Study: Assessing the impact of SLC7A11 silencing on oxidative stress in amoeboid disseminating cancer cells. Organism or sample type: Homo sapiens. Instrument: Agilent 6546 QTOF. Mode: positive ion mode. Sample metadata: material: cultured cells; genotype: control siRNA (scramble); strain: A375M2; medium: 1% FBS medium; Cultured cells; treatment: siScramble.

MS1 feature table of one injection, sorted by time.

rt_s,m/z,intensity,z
610,1072.080,8.8e3,-
610,1074.453,8.4e3,-
610,1074.332,8.2e3,-
610,716.476,8.0e3,-
610,955.403,7.9e3,-
610,1093.571,7.9e3,-
610,1224.093,7.8e3,-
610,659.747,7.4e3,-
610,781.877,7.4e3,-
610,971.955,7.2e3,-
610,860.066,7.2e3,-
610,1074.208,6.9e3,2
610,972.068,6.8e3,3
610,957.176,6.8e3,3
610,878.760,6.3e3,2
610,714.392,6.2e3,-
610,881.557,6.1e3,-
610,863.957,6.1e3,-
610,780.155,5.9e3,-
610,957.297,5.6e3,3
610,861.462,5.4e3,2
610,956.718,5.3e3,3
611,952.852,2.2e4,-
611,955.071,1.6e4,-
611,861.760,1.4e4,-
611,406.278,1.3e4,-
611,859.463,1.2e4,2
611,1224.375,1.1e4,-
611,830.588,1.1e4,-
611,861.659,9.7e3,-
611,905.820,9.5e3,-
611,1224.514,9.4e3,-
611,957.397,9.4e3,-
611,875.063,8.7e3,-
611,766.853,8.4e3,-
611,830.838,8.3e3,-
611,874.864,7.8e3,-
611,1098.318,7.7e3,-
611,972.180,7.7e3,-
611,1224.389,7.6e3,-
611,783.510,7.5e3,-
611,957.287,7.4e3,3
611,1224.813,7.4e3,-
611,996.504,6.9e3,-
611,996.601,6.6e3,-
611,861.563,6.5e3,2
611,905.728,6.4e3,-
611,1106.889,6.2e3,3
611,959.620,6.0e3,3
611,766.543,5.9e3,-
611,1093.702,5.7e3,-
611,857.978,5.4e3,-
612,905.913,1.3e4,-
612,906.096,8.6e3,-
612,859.365,8.4e3,2
612,1224.807,8.1e3,-
612,1093.451,7.8e3,-
612,830.338,7.1e3,3
612,766.628,7.0e3,-
612,957.505,6.7e3,-
612,905.739,6.5e3,-
612,1093.322,5.6e3,2
613,214.927,1.8e4,-
613,766.777,1.5e4,-
613,318.163,1.5e4,-
613,830.504,1.2e4,-
613,117.931,1.2e4,-
613,766.697,1.2e4,-
613,906.004,1.1e4,-
613,583.291,1.1e4,-
613,608.382,1.1e4,-
613,712.007,8.7e3,-
613,766.929,7.8e3,-
613,766.619,7.4e3,-
613,996.512,7.3e3,-
613,996.397,7.3e3,-
613,1245.254,6.4e3,-
613,712.149,6.3e3,-
613,1107.344,6.1e3,-
613,795.424,5.5e3,-
614,195.112,9.3e3,-
614,632.787,7.3e3,-
614,870.070,7.0e3,-
614,230.889,5.7e3,-
615,372.151,1.6e4,-
615,264.047,9.0e3,-
615,996.198,6.8e3,-
615,201.102,5.6e3,-
616,471.058,1.2e4,-
616,113.071,1.2e4,-
616,229.154,1.1e4,-
616,790.974,7.4e3,-
616,374.915,6.7e3,-
617,212.156,1.9e4,-
617,301.112,1.3e4,-
617,126.936,9.4e3,-
617,781.796,6.1e3,-
617,264.898,5.6e3,-
617,966.520,5.5e3,-
618,869.971,7.2e3,-
620,258.881,8.4e3,-
621,340.177,2.3e4,2
621,713.418,1.8e4,1
621,652.408,1.2e4,-
621,158.081,1.0e4,-
621,130.086,9.7e3,-
621,610.806,9.2e3,-
621,242.032,8.6e3,-
621,1028.966,7.8e3,-
621,1131.568,7.7e3,-
621,396.885,7.0e3,-
621,1028.791,6.9e3,-
621,223.093,6.4e3,-
621,910.160,6.0e3,-
622,269.112,1.2e4,-
622,453.342,1.1e4,-
622,854.156,1.0e4,-
622,1028.699,1.0e4,-
622,942.978,9.3e3,3
622,1131.663,8.7e3,-
622,943.144,8.6e3,-
622,854.226,8.5e3,-
622,1028.881,8.4e3,-
622,845.153,7.8e3,-
622,919.859,7.7e3,-
622,226.055,7.2e3,-
622,797.216,7.1e3,-
622,1028.869,7.1e3,-
622,870.744,6.4e3,-
622,1029.063,6.2e3,-
622,845.295,6.0e3,-
622,1131.779,5.6e3,-
622,1257.530,5.5e3,-
623,998.938,1.2e4,-
623,1067.071,1.1e4,-
623,943.060,1.1e4,-
623,1065.459,1.0e4,3
623,845.225,9.8e3,-
623,118.946,7.5e3,-
623,919.785,7.5e3,-
623,919.554,7.4e3,-
623,410.817,7.4e3,-
623,1077.593,7.4e3,-
623,853.939,6.9e3,2
623,1229.458,6.8e3,-
623,1257.298,6.3e3,-
623,1131.368,6.3e3,2
623,1029.156,6.0e3,-
623,491.296,6.0e3,-
623,845.081,5.8e3,-
623,919.628,5.8e3,-
623,870.588,5.4e3,-
623,1000.680,5.4e3,-
623,996.423,5.4e3,-
624,1065.599,1.5e4,-
624,1065.533,1.4e4,-
624,1141.569,1.4e4,-
624,1141.714,1.2e4,-
624,1065.732,1.2e4,-
624,854.083,1.2e4,-
624,998.999,1.1e4,-
624,1141.580,9.6e3,-
624,943.227,9.4e3,-
624,999.062,8.9e3,-
624,1065.863,8.8e3,-
624,1141.930,8.2e3,-
624,1067.260,7.6e3,-
624,1154.064,7.5e3,-
624,1154.282,7.2e3,-
624,1067.172,6.9e3,-
624,845.361,6.7e3,-
624,1154.424,6.3e3,-
624,940.236,6.2e3,-
624,1142.075,5.6e3,-
625,1065.399,1.3e4,-
625,1141.501,1.0e4,-
625,999.187,9.7e3,-
625,1065.330,9.5e3,3
625,1077.261,9.3e3,-
625,999.249,8.5e3,-
625,854.302,8.3e3,-
625,998.871,7.8e3,2
625,626.770,7.7e3,-
625,1153.857,7.3e3,-
625,1153.996,7.1e3,-
625,1077.527,6.9e3,-
625,1154.210,6.7e3,-
625,1229.531,6.5e3,-
625,1150.999,6.4e3,1
625,1141.357,6.3e3,2
625,854.094,6.2e3,-
625,1076.797,6.1e3,3
625,1131.464,6.0e3,-
625,998.883,5.9e3,2
625,947.893,5.5e3,-
626,1073.868,2.1e4,-
626,1073.802,1.5e4,3
626,1150.716,1.4e4,-
626,1006.878,1.3e4,-
626,1141.642,1.2e4,-
626,1006.938,1.1e4,-
626,1077.329,1.1e4,-
626,1065.467,1.1e4,3
626,1007.003,1.0e4,-
626,999.127,8.9e3,-
626,1141.780,8.6e3,-
626,1150.365,8.5e3,2
626,1239.080,8.2e3,-
626,1007.129,8.2e3,-
626,1077.198,7.8e3,-
626,1077.064,7.4e3,3
626,999.314,7.3e3,-
626,1085.598,7.2e3,-
626,940.292,7.0e3,-
626,1229.305,6.9e3,-
626,947.828,6.8e3,-
626,1018.005,6.6e3,-
626,1229.380,6.1e3,-
626,1152.205,5.9e3,-
626,1142.002,5.6e3,-
626,1097.592,5.3e3,-
627,1150.572,1.5e4,-
627,1074.068,1.4e4,-
627,1150.644,1.4e4,-
627,1006.813,1.2e4,-
627,1150.499,1.1e4,-
627,1007.066,1.1e4,-
627,1150.355,1.0e4,2
627,1006.753,1.0e4,-
627,295.114,9.5e3,-
627,1085.667,9.2e3,-
627,1073.668,9.0e3,3
627,1163.352,8.9e3,-
627,1074.199,8.7e3,1
627,1085.528,8.5e3,-
627,1238.920,7.8e3,-
627,1163.140,7.7e3,-
627,1162.994,7.7e3,-
627,947.646,7.4e3,-
627,1163.212,7.4e3,-
627,947.707,6.9e3,-
627,1075.602,6.8e3,-
627,1252.616,6.0e3,-
627,1085.404,5.9e3,3
627,1087.065,5.8e3,-
627,1087.130,5.7e3,-
628,362.190,2.8e4,2
628,947.764,8.4e3,-
628,1150.292,7.8e3,2
628,947.588,7.7e3,-
628,1085.863,7.6e3,-
628,1152.285,7.3e3,-
628,1163.285,7.3e3,-
628,1073.594,6.4e3,3
628,1240.771,6.0e3,-
628,1238.997,5.9e3,-
628,1152.071,5.8e3,-
628,1238.845,5.7e3,-
629,1073.883,1.2e4,-
629,1006.686,1.0e4,2
629,1074.082,8.9e3,-
629,1163.065,8.1e3,-
629,978.399,7.2e3,-
629,1085.799,6.9e3,-
629,1065.705,6.6e3,-
629,1075.670,5.9e3,-
629,1017.876,5.8e3,-
629,1006.627,5.7e3,-
629,1085.930,5.6e3,-
629,1018.068,5.5e3,-
629,1087.005,5.5e3,-
629,1065.938,5.5e3,-
630,1065.515,1.1e4,-
630,1073.732,1.0e4,-
630,296.159,1.0e4,-
630,1067.421,7.3e3,-
630,1067.520,6.2e3,-
630,1163.147,6.0e3,-
631,980.305,6.3e3,-
631,121.050,6.3e3,-
632,834.993,6.3e3,-
632,1074.603,6.1e3,-
632,1006.945,5.8e3,-
632,1082.586,5.4e3,-
633,974.975,5.4e3,-
634,834.915,6.2e3,-
634,195.111,6.0e3,-
634,1074.203,5.9e3,-
635,745.415,2.2e4,1
635,835.075,6.3e3,-
635,233.890,5.4e3,-
637,1006.694,5.7e3,-
639,269.112,8.8e3,-
640,701.491,5.6e3,-
640,776.681,5.6e3,-
641,406.215,1.7e4,2
641,789.441,1.2e4,-
641,873.643,7.8e3,-
641,873.765,6.0e3,-
641,103.955,6.0e3,-
641,776.625,5.7e3,-
642,931.954,7.3e3,-
642,873.830,7.0e3,-
642,932.004,6.3e3,-
642,176.979,6.1e3,-
642,873.572,6.1e3,-
642,931.885,5.9e3,-
642,822.192,5.7e3,-
643,822.370,7.8e3,-
643,931.816,7.7e3,-
643,873.709,6.6e3,-
643,815.595,6.2e3,-
643,996.503,6.0e3,-
643,931.686,5.6e3,-
644,822.246,7.4e3,-
644,822.426,6.4e3,-
644,735.860,6.1e3,-
644,776.635,6.1e3,-
644,410.068,5.7e3,-
644,822.436,5.5e3,-
645,230.047,2.6e4,-
645,251.101,2.0e4,-
645,127.086,1.3e4,-
645,291.094,1.3e4,-
645,301.112,1.2e4,-
645,113.070,1.1e4,-
645,471.059,9.3e3,-
645,334.114,8.3e3,-
645,144.065,8.0e3,-
645,822.310,7.6e3,-
645,158.026,5.5e3,-
646,395.105,1.6e4,-
646,265.103,1.3e4,-
646,428.228,1.2e4,-
646,374.118,1.1e4,-
646,586.029,6.6e3,-
646,996.620,6.1e3,-
646,822.257,5.7e3,-
646,824.716,5.4e3,-
647,382.102,1.1e4,-
647,815.512,6.2e3,-
647,873.656,5.5e3,-
647,394.852,5.5e3,-
651,260.184,1.4e4,-
653,921.697,1.1e4,-
653,921.847,1.1e4,-
653,860.250,7.5e3,-
654,922.002,1.3e4,-
654,876.439,1.2e4,-
654,1082.539,8.9e3,1
654,922.018,7.5e3,3
654,1075.151,7.2e3,-
654,992.830,6.4e3,-
655,919.956,1.7e4,-
655,968.422,1.6e4,1
655,968.267,1.5e4,-
655,968.323,1.5e4,-
655,920.306,1.3e4,-
655,1021.945,1.2e4,3
655,876.293,1.2e4,-
655,922.048,1.1e4,-
655,1022.506,1.1e4,1
655,969.740,1.0e4,-
655,992.520,1.0e4,-
655,836.419,1.0e4,-
655,978.686,9.3e3,-
655,992.670,9.3e3,-
655,968.216,9.0e3,-
655,1031.998,9.0e3,-
655,920.449,8.7e3,-
655,1015.224,8.4e3,-
655,921.478,8.1e3,-
655,440.860,6.4e3,-
656,1022.340,1.8e4,1
656,1022.116,1.8e4,-
656,968.532,1.7e4,1
656,209.091,1.7e4,-
656,1022.228,1.5e4,-
656,920.006,1.5e4,-
656,920.106,1.5e4,-
656,1022.184,1.3e4,-
656,1023.383,1.3e4,-
656,876.248,1.3e4,-
656,970.680,1.3e4,-
656,876.389,1.2e4,1
656,1032.045,1.2e4,-
656,836.507,1.1e4,-
656,836.553,1.1e4,-
656,919.907,1.1e4,-
656,1082.125,1.1e4,-
656,1022.449,1.1e4,-
656,1082.352,1.1e4,-
656,1082.421,9.8e3,-
656,876.145,9.8e3,-
656,919.858,9.7e3,-
656,922.153,8.6e3,-
656,1031.833,7.7e3,-
657,701.489,2.0e4,-
657,968.480,1.9e4,1
657,101.070,1.6e4,-
